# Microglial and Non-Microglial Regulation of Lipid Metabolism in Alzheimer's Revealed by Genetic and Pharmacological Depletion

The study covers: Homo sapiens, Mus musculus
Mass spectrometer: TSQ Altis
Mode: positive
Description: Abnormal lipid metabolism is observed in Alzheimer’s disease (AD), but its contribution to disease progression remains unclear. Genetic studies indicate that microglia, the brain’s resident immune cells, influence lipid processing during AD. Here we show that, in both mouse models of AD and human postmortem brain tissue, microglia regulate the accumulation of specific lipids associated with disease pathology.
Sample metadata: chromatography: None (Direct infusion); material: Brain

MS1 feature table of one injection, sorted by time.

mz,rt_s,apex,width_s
972.3,377,2.1e5,8
949.9,377,1.9e5,6
620.6,378,3.0e5,33
706.8,378,3.0e5,7
688.3,378,2.9e5,11
923.8,378,2.0e5,17
986.1,378,1.8e5,10
877.0,379,3.0e5,17
864.8,379,3.0e5,6
955.4,379,2.5e5,30
871.0,379,2.4e5,25
979.1,379,1.7e5,7
659.2,380,3.0e5,6
704.5,380,2.9e5,32
954.8,380,1.9e5,8
628.5,380,3.0e5,8
625.6,380,2.9e5,6
685.4,380,2.8e5,10
745.0,380,2.8e5,6
640.7,380,2.7e5,8
624.5,380,2.7e5,18
911.0,380,2.5e5,11
671.2,380,2.5e5,29
715.7,380,2.4e5,37
675.0,380,2.3e5,13
719.0,380,2.3e5,17
923.1,380,2.2e5,10
977.2,380,2.2e5,5
641.1,381,3.2e5,10
855.7,381,3.1e5,6
881.5,381,3.1e5,19
627.6,381,2.9e5,37
926.8,381,2.7e5,18
939.2,381,2.7e5,7
964.0,381,2.5e5,28
889.2,381,2.4e5,16
998.9,381,2.3e5,13
648.0,382,3.0e5,6
687.9,382,2.8e5,9
886.2,382,2.6e5,9
956.9,382,2.3e5,29
982.9,383,2.4e5,10
924.6,383,2.3e5,12
990.4,383,2.1e5,6
980.9,383,2.0e5,30
691.2,384,2.9e5,6
733.7,384,2.9e5,10
882.9,384,2.8e5,13
687.1,384,2.7e5,23
988.0,384,2.7e5,10
986.0,384,1.8e5,11
950.9,384,1.7e5,6
825.1,385,2.9e5,14
610.4,385,2.7e5,13
969.6,385,2.1e5,27
998.1,385,1.9e5,14
862.1,386,2.5e5,6
981.8,386,2.0e5,10
961.0,386,1.7e5,6
684.1,386,1.6e5,6
826.1,387,3.2e5,9
916.7,387,3.2e5,14
912.7,387,3.0e5,6
851.0,387,2.5e5,8
857.1,387,2.1e5,8
707.9,387,1.4e5,7
862.5,388,3.2e5,41
954.5,388,2.5e5,48
615.4,388,2.4e5,9
714.4,388,2.2e5,11
921.8,388,2.6e5,6
974.4,388,2.6e5,12
880.8,388,2.6e5,14
729.7,388,2.6e5,18
943.0,388,2.3e5,4
690.9,389,3.2e5,21
997.6,389,2.9e5,51
827.1,389,2.7e5,6
622.2,389,2.7e5,32
845.9,389,2.7e5,11
602.0,389,2.6e5,31
726.8,389,2.6e5,8
914.2,389,2.5e5,6
719.4,389,2.5e5,11
720.2,389,2.1e5,11
704.9,390,3.0e5,21
714.0,390,2.6e5,30
655.0,390,2.6e5,25
671.9,390,2.5e5,10
613.7,390,2.3e5,14
970.1,390,2.1e5,13
869.4,391,3.1e5,18
621.4,391,2.9e5,21
684.4,391,2.9e5,36
624.8,391,2.9e5,7
745.2,391,2.8e5,6
937.6,391,2.7e5,39
934.3,391,2.5e5,14
919.1,391,2.5e5,19
956.4,391,2.2e5,12
745.9,392,3.1e5,15
673.1,392,2.8e5,20
887.8,392,2.6e5,9
884.2,392,2.4e5,7
639.7,392,3.1e5,18
888.2,392,2.8e5,14
648.2,392,2.7e5,8
952.3,392,2.6e5,8
864.8,392,2.4e5,10
863.8,392,2.4e5,12
656.3,392,2.4e5,21
936.2,392,2.4e5,10
971.1,392,2.2e5,8
662.9,393,2.5e5,8
885.3,393,2.5e5,5
978.8,393,2.4e5,30
922.9,393,1.3e5,10
903.0,394,3.2e5,7
748.2,394,3.0e5,12
993.3,394,2.7e5,14
624.5,394,2.5e5,5
953.8,394,2.5e5,13
926.3,394,2.4e5,54
876.1,394,2.4e5,6
717.7,395,2.8e5,19
604.4,395,2.7e5,39
988.4,395,2.5e5,22
674.0,395,2.4e5,18
949.2,395,2.2e5,5
879.0,395,2.0e5,9
657.1,395,2.0e5,14
904.7,396,2.9e5,10
825.2,396,2.9e5,5
628.4,396,2.5e5,7
657.9,396,2.3e5,8
983.4,396,2.2e5,7
950.9,396,2.2e5,6
912.0,396,2.0e5,9
605.1,396,2.7e5,6
676.8,396,2.5e5,26
974.7,396,2.0e5,5
674.8,397,3.2e5,14
664.3,397,2.8e5,10
893.5,397,2.7e5,29
955.7,397,2.7e5,19
994.5,397,2.6e5,63
659.7,397,2.5e5,37
983.6,397,2.4e5,47
934.9,397,2.2e5,8
653.1,397,2.2e5,6
990.3,397,2.2e5,18
603.2,398,3.0e5,28
690.5,398,3.0e5,27
937.4,398,2.8e5,10
965.7,398,2.8e5,8
663.6,398,2.7e5,14
970.7,398,2.6e5,16
954.3,398,2.6e5,6
865.5,399,3.2e5,36
894.2,399,2.9e5,6
921.0,399,2.3e5,7
951.1,400,2.7e5,7
621.1,400,2.6e5,27
644.1,400,2.1e5,14
998.2,400,2.1e5,6
959.0,400,2.0e5,8
884.6,400,2.9e5,51
924.9,400,2.5e5,15
632.3,400,2.4e5,8
970.0,400,1.6e5,6
958.5,401,2.5e5,12
971.5,401,1.5e5,7
649.0,402,3.1e5,33
685.8,402,2.8e5,21
873.9,402,2.7e5,25
861.0,402,2.7e5,11
985.1,402,2.6e5,9
952.2,402,2.5e5,6
941.1,402,2.1e5,6
962.6,403,3.1e5,26
690.0,403,2.8e5,11
619.7,403,2.7e5,48
957.8,403,2.6e5,14
663.9,403,2.2e5,8
614.0,403,1.9e5,6
640.0,404,3.0e5,9
608.7,404,2.6e5,6
896.9,404,2.5e5,12
966.0,404,1.5e5,4
910.0,404,3.1e5,6
956.2,404,2.9e5,14
719.5,404,2.7e5,10
676.9,404,2.1e5,12
870.9,404,1.8e5,4
635.9,405,3.2e5,6
937.5,405,3.0e5,14
729.0,405,2.7e5,5
954.8,405,2.5e5,7
903.1,406,2.9e5,4
911.2,406,2.9e5,5
